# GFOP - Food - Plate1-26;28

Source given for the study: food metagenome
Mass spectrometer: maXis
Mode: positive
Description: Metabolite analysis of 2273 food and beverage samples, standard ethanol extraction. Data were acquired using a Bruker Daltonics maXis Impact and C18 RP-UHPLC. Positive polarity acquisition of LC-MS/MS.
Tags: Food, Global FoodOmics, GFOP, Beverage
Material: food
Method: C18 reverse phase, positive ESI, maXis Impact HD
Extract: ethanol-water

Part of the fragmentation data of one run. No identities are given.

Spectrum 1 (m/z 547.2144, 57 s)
144.0795 4
146.0601 8
159.0956 4
163.0379 7
188.0703 100
189.0720 10
205.0956 18
206.1035 4

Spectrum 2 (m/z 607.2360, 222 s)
189.0529 6
279.0387 9
444.1714 9
445.1806 42
575.2311 8
605.2138 8
607.2369 100

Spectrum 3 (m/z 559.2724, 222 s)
365.1070 7
556.2445 26
557.2473 13
559.2723 100

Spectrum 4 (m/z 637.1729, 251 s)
147.0425 12
167.0319 7
209.0419 5
229.0459 5
269.0628 5
287.0731 4
329.0879 8
331.0789 13
349.0924 10
373.0876 11
374.0924 4
391.1012 30
392.1039 8
637.1771 100

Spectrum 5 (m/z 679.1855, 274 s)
209.0417 13
329.0843 12
373.0920 20
374.0923 4
391.0981 11
433.1101 16
434.1153 7
679.1860 100

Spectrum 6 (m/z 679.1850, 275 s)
147.0415 7
209.0420 16
279.0388 4
329.0808 14
373.0870 16
391.1003 29
392.1014 4
433.1077 5
619.1663 4
622.0284 4
679.1854 100

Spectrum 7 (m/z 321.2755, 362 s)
139.0743 5
209.1499 100
210.1552 13
321.2773 13

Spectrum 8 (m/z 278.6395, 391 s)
86.0954 21
93.0704 11
104.1062 70
112.9909 13
124.9985 29
130.9999 18
131.0437 10
136.9295 16
139.0322 10
149.0097 25
154.9407 26
162.9465 10
172.9512 29
180.9602 19
184.0726 100
189.0538 36
190.9663 14
198.9689 22
210.9691 16
216.9767 43
228.9770 28

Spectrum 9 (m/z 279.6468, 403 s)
86.0974 14
97.9673 4
98.9852 7
104.1071 22
112.9909 6
118.9177 6
124.9995 72
128.9857 9
130.9979 7
131.0480 6
136.9297 11
139.0305 10
146.9950 4
149.0115 11
154.9422 17
162.9455 13
166.0602 8
172.9510 16
180.9567 18
181.0260 16
184.0722 100
185.0756 4
189.0535 12
190.0579 4
190.9608 15
192.9531 3
198.9705 15
203.0528 4
210.9680 5
216.9789 17
217.9845 5
228.9769 6
240.0974 27

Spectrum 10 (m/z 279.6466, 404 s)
86.0971 19
95.0866 6
98.9838 16
104.1074 43
110.9752 7
112.9897 18
118.9187 7
124.9985 54
130.9999 19
131.0491 7
134.9915 6
135.1187 7
136.9300 16
137.0604 14
139.0336 6
146.9938 8
147.0445 10
149.0122 13
154.9413 30
162.9459 11
166.0642 14
167.0228 7
172.9537 22
180.9576 29
181.0255 28
184.0726 100
185.0736 9
189.0547 49
190.9614 30
198.9681 23
216.9782 22
217.9911 7
228.9805 8
240.0994 36
258.0434 7

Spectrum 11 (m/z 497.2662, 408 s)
120.9671 5
133.1003 4
161.1318 5
184.0713 8
195.0053 17
203.1825 5
210.9637 5
228.9779 7
330.2795 12
337.2740 32
361.2726 14
377.2691 9
439.2205 14
455.1877 5
457.2334 100
458.2401 18
473.1982 50
474.1995 17

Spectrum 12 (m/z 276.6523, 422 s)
86.0986 6
104.1053 29
112.9902 17
125.0009 15
131.0017 17
136.9292 15
139.0328 12
149.0096 13
154.9445 14
162.9473 9
166.0632 6
167.0846 7
172.9502 9
180.9588 22
184.0376 7
184.0743 100
189.0551 10
190.9644 21
195.0768 6
198.9689 22
210.9704 9
216.9757 20
228.9783 13
246.9907 8

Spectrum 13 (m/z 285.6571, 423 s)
104.1080 39
112.9913 22
118.9201 16
124.9979 26
131.0020 30
135.0430 16
136.9291 38
143.0473 16
149.0125 24
154.9447 24
162.9469 13
163.0168 12
172.9503 32
173.0607 15
180.9589 38
184.0731 100
190.9628 41
198.9674 36
201.0540 42
210.9719 27
216.9772 53
228.9754 24

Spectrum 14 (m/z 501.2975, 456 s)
120.9629 6
145.9958 3
154.9426 3
172.9503 3
190.9662 4
195.0005 11
228.9722 3
246.9850 3
290.9355 2
308.9438 10
326.9507 3
341.2390 3
341.3044 55
342.3094 10
359.2486 2
364.9721 5
381.3026 4
382.3048 2
421.2037 2
443.2529 13
444.2604 2
461.1815 5
461.2635 100
462.2697 21
477.2261 20
478.2251 4
479.2358 3
495.2374 11
496.2426 3

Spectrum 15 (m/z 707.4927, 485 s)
184.0728 19
185.0423 3
291.2340 3
365.1129 6
377.2660 3
707.4900 100

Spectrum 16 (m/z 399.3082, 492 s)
175.0177 19
231.0763 10
232.0830 5
399.3080 100

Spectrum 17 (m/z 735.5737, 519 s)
184.0730 46
376.2719 4
379.2820 100
380.2865 20
381.2885 3

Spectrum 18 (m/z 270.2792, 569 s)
69.0708 5
83.0882 5
84.0801 6
98.0947 8
252.2708 14
270.2802 100

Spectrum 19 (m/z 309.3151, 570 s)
270.2789 100

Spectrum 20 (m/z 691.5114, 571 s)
184.0726 18
282.2788 3
353.2330 11
389.2478 3
409.2570 9
689.4950 3
691.5120 100

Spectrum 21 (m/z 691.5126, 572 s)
117.0903 4
175.1323 2
184.0749 12
282.2799 2
353.2275 9
354.2331 4
409.2597 5
505.3464 3
508.4802 5
526.4807 3
689.4954 4
691.5124 100

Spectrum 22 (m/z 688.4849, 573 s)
184.0718 45
282.2778 28
339.2939 30
353.2290 32
389.2480 24
409.2567 30
423.3047 32
505.3374 26
508.4785 100
509.4766 51
526.4824 40
533.4213 34
534.4338 18
563.3693 16

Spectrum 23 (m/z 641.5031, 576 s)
83.0842 3
95.0864 5
109.1002 8
123.1173 6
243.2117 9
260.2384 42
261.2401 6
334.3126 16
498.4678 73
499.4688 27
500.4779 7
516.4773 100
517.4842 43
518.4832 9
599.4324 8

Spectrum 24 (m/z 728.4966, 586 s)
184.0721 100
185.0774 6
277.2116 5
337.1079 5
365.1089 6
505.3439 3
589.4871 18
590.4854 6
591.5045 3
726.5119 7
728.4977 62

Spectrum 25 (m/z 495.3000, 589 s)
184.0731 2
242.2857 1
270.3184 2
363.1997 1
365.1050 1
419.2550 1
495.3014 100

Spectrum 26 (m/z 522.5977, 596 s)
184.0722 3
270.3183 2
520.5741 2
522.5974 100

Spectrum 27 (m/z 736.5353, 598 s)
184.0732 10
185.0759 1
282.2791 1
482.3073 1
554.5137 1
574.4901 1
592.5050 1
593.4526 1
734.5723 1
736.5339 100

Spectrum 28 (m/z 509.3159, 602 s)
507.3198 6
509.3170 100

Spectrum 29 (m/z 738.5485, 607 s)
121.0976 1
123.1152 1
135.1160 1
149.1323 1
184.0721 6
260.2377 1
261.2223 1
262.2570 1
263.2391 1
304.2656 1
306.2802 1
308.2965 1
337.2740 1
484.3197 1
595.4722 3
596.4772 1
597.4896 17
598.4927 8
599.5002 2
601.5186 1
736.5480 1
738.5500 100

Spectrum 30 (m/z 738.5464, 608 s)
95.0860 2
109.1008 2
121.1013 3
123.1160 2
149.1324 2
184.0733 9
261.2215 2
263.2361 3
304.2646 4
306.2798 3
308.2928 2
335.2583 2
337.2740 2
595.4722 3
597.4883 71
598.4919 31
599.4964 7
601.5134 2
738.5499 100

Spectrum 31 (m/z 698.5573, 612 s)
184.0737 45
185.0762 3
250.2549 8
251.2577 3
256.2627 2
262.2527 100
263.2574 19
264.2600 2
280.2644 17
281.2690 3
365.1082 3
500.4833 6
501.4890 3
518.4926 21
519.4974 7
520.4980 2
599.5059 4
680.5482 11
681.5454 5

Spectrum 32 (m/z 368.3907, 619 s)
144.1398 3
172.1691 10
200.2032 5
256.2634 16
257.2701 5
368.3906 100

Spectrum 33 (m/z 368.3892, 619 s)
144.1385 9
256.2648 13
257.2770 3
368.3904 100

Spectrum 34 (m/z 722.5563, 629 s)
184.0734 3
284.2984 1
285.3022 1
520.5058 1
521.5106 1
538.5139 1
539.5247 5
540.5074 1
556.5372 1
557.5372 1
560.5130 1
719.5038 1
720.4744 1
722.5540 100

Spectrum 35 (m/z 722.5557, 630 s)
184.0731 14
262.2557 6
264.2724 4
266.2850 9
267.2900 6
272.2589 9
273.2632 4
284.2961 19
285.2999 17
302.3069 3
303.3026 3
520.5073 3
521.5159 8
538.5179 37
539.4449 3
539.5240 100
540.4743 4
540.5280 20
541.5335 4
556.5316 11
557.5331 30
558.5312 6
722.5577 99

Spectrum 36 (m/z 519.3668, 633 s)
184.0768 10
215.1302 24
237.1032 5
265.2515 4
270.3156 9
409.3340 29
410.3297 12
411.3337 4
431.3099 11
519.3648 100

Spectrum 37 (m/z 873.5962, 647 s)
97.0633 2
117.0905 3
157.1019 3
184.0729 2
186.1233 2
233.1724 3
273.1892 2
365.1006 3
389.2497 4
447.3054 3
505.3334 3
563.3811 4
575.5009 41
576.5117 10
599.4980 7
621.4248 4
679.4687 3
737.4963 4
794.5306 2
795.5404 3
853.5842 3
871.6243 3
873.6002 100

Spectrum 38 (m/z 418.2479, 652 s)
150.0657 30
151.0751 100
152.0818 13
164.0818 5
191.1057 26
416.3666 34

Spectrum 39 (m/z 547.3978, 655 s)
93.0687 2
99.0800 5
109.0992 1
135.1149 4
211.2047 2
243.1596 22
244.1593 4
256.2621 2
257.2168 2
260.2374 2
265.1422 10
265.2504 5
274.2523 2
297.2076 4
355.2799 2
409.3300 8
410.3320 3
431.3141 2
432.3168 2
437.3618 17
438.3644 6
459.3444 7
494.0031 1
507.4047 2
545.4045 2
547.3986 100

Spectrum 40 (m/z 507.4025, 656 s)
229.1814 13
505.3414 8
507.4046 100
